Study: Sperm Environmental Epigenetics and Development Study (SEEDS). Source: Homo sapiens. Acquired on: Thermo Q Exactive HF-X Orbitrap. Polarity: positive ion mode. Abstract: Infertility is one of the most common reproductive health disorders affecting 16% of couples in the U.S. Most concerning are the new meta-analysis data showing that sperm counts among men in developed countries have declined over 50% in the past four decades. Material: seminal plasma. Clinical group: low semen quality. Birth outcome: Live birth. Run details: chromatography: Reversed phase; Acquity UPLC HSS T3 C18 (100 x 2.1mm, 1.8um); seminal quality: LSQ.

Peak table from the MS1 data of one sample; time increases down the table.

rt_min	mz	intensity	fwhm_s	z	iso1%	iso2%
12.19	370.2587	2.1e7	4	1	20	-
12.19	131.0857	1.9e7	6	-	-	-
12.19	354.1950	1.5e7	4	2	47	-
12.19	129.0699	1.5e7	3	-	-	-
12.19	243.1743	1.5e7	3	-	-	-
12.19	391.1792	1.4e7	6	-	-	-
12.19	117.0700	1.4e7	6	-	-	-
12.19	423.2053	1.4e7	7	-	-	-
12.19	105.0700	1.3e7	6	-	-	-
12.19	173.0962	1.3e7	6	-	-	-
12.19	143.0857	9.5e6	6	-	-	-
12.19	397.1961	9.4e6	6	1	20	-
12.19	187.1482	9.3e6	6	-	-	-
12.19	743.4048	9.1e6	4	-	-	-
12.19	203.1067	8.8e6	6	-	-	-
12.19	159.0805	8.6e6	4	-	-	-
12.19	115.0543	8.3e6	4	-	-	-
12.19	79.3012	8.3e6	4	-	-	-
12.19	169.1012	8.0e6	4	-	-	-
12.19	83.8038	7.9e6	4	-	-	-
12.19	203.1431	7.6e6	6	1	15	-
12.19	133.1013	7.4e6	6	-	-	-
12.19	149.0962	7.3e6	6	-	-	-
12.19	225.1122	7.2e6	4	-	-	-
12.19	161.1325	6.5e6	6	-	-	-
12.19	211.1117	6.0e6	4	-	-	-
12.19	141.0700	5.9e6	7	-	-	-
12.19	263.1794	5.4e6	4	-	-	-
12.19	107.0492	5.4e6	6	-	-	-
12.19	121.1013	5.0e6	6	-	-	-
12.19	175.1118	4.5e6	6	-	-	-
12.19	191.1067	4.4e6	6	-	-	-
12.19	107.0856	4.3e6	4	-	-	-
12.19	223.1689	4.3e6	4	-	-	-
12.19	372.2056	4.2e6	4	-	-	-
12.19	95.0856	4.2e6	6	-	-	-
12.19	217.1587	4.2e6	7	-	-	-
12.19	351.2163	4.0e6	4	-	-	-
12.19	93.0700	3.9e6	6	-	-	-
12.19	219.1380	3.7e6	6	-	-	-
12.19	185.1325	3.3e6	4	-	-	-
12.19	305.2111	3.2e6	10	-	-	-
12.19	163.1118	3.2e6	7	-	-	-
12.19	135.1169	2.7e6	6	-	-	-
12.19	81.0699	2.5e6	6	-	-	-
12.19	199.1482	2.5e6	5	-	-	-
12.19	123.0805	2.3e6	6	-	-	-
12.19	413.2727	2.1e6	4	-	-	-
12.19	221.1536	2.0e6	5	-	-	-
12.19	109.1013	2.0e6	9	-	-	-
12.19	95.0492	1.9e6	4	-	-	-
12.19	175.1482	1.9e6	6	-	-	-
12.19	361.1985	1.9e6	4	-	-	-
12.19	235.1320	1.5e6	10	-	-	-
12.19	149.1326	1.4e6	4	-	-	-
12.19	153.0906	1.2e6	7	-	-	-
12.20	91.0543	2.1e7	6	-	-	-
12.20	247.2056	2.0e7	7	-	-	-
12.20	227.1794	1.9e7	7	-	-	-
12.20	207.1016	1.9e7	8	-	-	-
12.20	229.1951	1.7e7	7	-	-	-
12.20	145.1013	1.6e7	6	-	-	-
12.20	255.1742	1.5e7	7	-	-	-
12.20	253.1950	1.3e7	4	-	-	-
12.20	275.2005	1.3e7	6	1	20	-
12.20	161.0962	1.2e7	4	-	-	-
12.20	151.1119	1.1e7	4	-	-	-
12.20	147.0805	1.1e7	6	-	-	-
12.20	93.8018	9.7e6	4	-	-	-
12.20	233.1536	9.7e6	7	-	-	-
12.20	185.0962	9.6e6	4	-	-	-
12.20	128.0622	9.1e6	6	-	-	-
12.20	155.0856	8.7e6	7	-	-	-
12.20	119.0856	8.6e6	6	-	-	-
12.20	145.0649	8.3e6	4	-	-	-
12.20	187.1118	8.2e6	7	-	-	-
12.20	173.1326	8.2e6	6	-	-	-
12.20	171.1169	8.0e6	6	-	-	-
12.20	215.1067	7.8e6	4	-	-	-
12.20	239.1794	7.7e6	4	-	-	-
12.20	391.1880	7.5e6	4	-	-	-
12.20	159.1169	7.3e6	6	-	-	-
12.20	157.1013	7.2e6	4	-	-	-
12.20	133.0649	7.1e6	6	-	-	-
12.20	183.1169	6.9e6	4	-	-	-
12.20	229.1224	5.9e6	4	-	-	-
12.20	171.0805	5.8e6	4	-	-	-
12.20	199.1118	5.7e6	7	-	-	-
12.20	167.1068	5.3e6	6	-	-	-
12.20	217.1223	5.2e6	4	-	-	-
12.20	201.0910	5.0e6	4	-	-	-
12.20	135.0805	5.0e6	4	-	-	-
12.20	94.0414	4.9e6	6	-	-	-
12.20	219.1016	4.5e6	4	-	-	-
12.20	147.1169	4.2e6	4	-	-	-
12.20	109.0649	4.1e6	6	-	-	-
12.20	233.1172	4.0e6	4	-	-	-
12.20	203.1795	3.9e6	4	-	-	-
12.20	205.1224	3.7e6	6	-	-	-
12.20	121.0649	3.2e6	6	-	-	-
